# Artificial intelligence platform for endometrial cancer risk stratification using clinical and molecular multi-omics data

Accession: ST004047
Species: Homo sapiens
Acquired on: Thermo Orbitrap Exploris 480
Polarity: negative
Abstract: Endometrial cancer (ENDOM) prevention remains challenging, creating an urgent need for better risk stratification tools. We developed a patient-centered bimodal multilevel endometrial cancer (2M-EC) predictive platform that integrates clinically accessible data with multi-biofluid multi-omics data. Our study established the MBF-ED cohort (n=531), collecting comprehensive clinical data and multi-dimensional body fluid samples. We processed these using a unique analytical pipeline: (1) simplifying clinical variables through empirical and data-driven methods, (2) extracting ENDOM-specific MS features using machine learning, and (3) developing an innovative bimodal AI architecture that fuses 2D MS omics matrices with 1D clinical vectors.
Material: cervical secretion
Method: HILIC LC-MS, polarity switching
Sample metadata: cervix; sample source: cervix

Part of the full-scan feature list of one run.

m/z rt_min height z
265.995 6.19 3.2e5 -
287.076 6.19 1.5e5 -
299.088 6.19 1.4e5 -
212.066 6.19 1.1e5 -
659.882 6.19 1.1e5 -
71.014 6.20 5.0e5 -
232.094 6.20 1.8e5 -
115.004 6.24 9.7e5 -
71.014 6.24 5.5e5 -
103.004 6.24 4.4e5 -
225.100 6.25 2.7e5 -
173.093 6.27 4.5e5 1
157.062 6.27 1.1e5 -
334.896 6.27 1.1e5 -
75.009 6.28 1.1e6 -
101.024 6.29 9.5e5 -
161.057 6.29 1.4e5 -
571.131 6.30 2.4e5 -
308.099 6.33 1.5e6 1
290.088 6.33 5.1e5 1
383.120 6.33 4.8e5 -
244.083 6.33 3.6e5 -
288.073 6.33 2.9e5 -
138.971 6.33 2.8e5 -
282.146 6.33 2.7e5 1
146.082 6.33 2.0e5 -
226.120 6.33 1.8e5 -
262.093 6.33 1.8e5 -
218.067 6.33 1.7e5 -
278.176 6.33 1.4e5 -
154.051 6.33 1.3e5 -
220.119 6.33 1.2e5 -
245.114 6.34 4.6e5 1
325.089 6.34 1.2e5 -
298.070 6.34 1.1e5 -
258.182 6.35 3.1e5 -
217.098 6.35 2.2e5 -
116.929 6.36 6.9e5 -
293.176 6.36 5.1e5 -
124.007 6.36 3.3e5 -
310.174 6.36 2.4e5 -
145.051 6.36 2.4e5 -
201.125 6.36 1.3e5 -
221.155 6.37 3.5e5 -
119.017 6.37 2.9e5 -
470.152 6.37 2.0e5 -
271.052 6.38 1.3e5 -
164.039 6.39 8.2e5 -
286.189 6.39 2.8e5 -
202.084 6.39 1.2e5 -
118.023 6.40 5.5e5 -
74.025 6.41 1.7e6 -
131.035 6.41 3.3e5 -
159.078 6.41 1.2e5 -
461.201 6.42 1.4e5 -
141.067 6.42 1.2e5 -
341.109 6.44 1.1e6 1
188.057 6.44 8.9e5 1
252.952 6.44 3.2e5 -
420.174 6.44 2.8e5 1
318.083 6.44 2.1e5 -
220.147 6.44 1.5e5 -
359.158 6.44 1.4e5 -
99.009 6.45 1.1e6 -
113.025 6.45 4.7e5 -
154.975 6.45 1.7e5 -
236.978 6.45 1.5e5 -
170.046 6.45 1.2e5 -
121.030 6.46 3.6e5 -
85.030 6.46 2.7e5 -
211.084 6.48 1.8e5 -
183.018 6.49 9.0e5 1
307.228 6.49 1.2e5 -
129.019 6.50 6.4e5 -
243.039 6.50 2.5e5 -
280.995 6.50 2.0e5 -
193.036 6.51 1.3e6 1
116.929 6.51 7.0e5 -
160.025 6.51 1.3e5 -
103.004 6.53 1.4e6 1
130.051 6.53 2.8e5 -
189.088 6.53 2.1e5 -
329.087 6.54 5.1e5 -
167.044 6.54 4.8e5 -
246.014 6.54 2.7e5 -
156.030 6.54 1.5e5 -
127.051 6.55 1.3e6 1
313.113 6.55 6.8e5 1
528.316 6.55 4.8e5 1
288.061 6.55 2.3e5 -
647.216 6.55 1.4e5 -
510.233 6.55 1.2e5 -
345.192 6.55 1.1e5 -
227.065 6.56 4.8e5 -
131.046 6.56 4.0e5 -
230.040 6.56 3.1e5 -
272.087 6.56 2.6e5 -
265.021 6.56 1.6e5 -
74.025 6.57 1.1e6 1
326.198 6.57 3.5e5 -
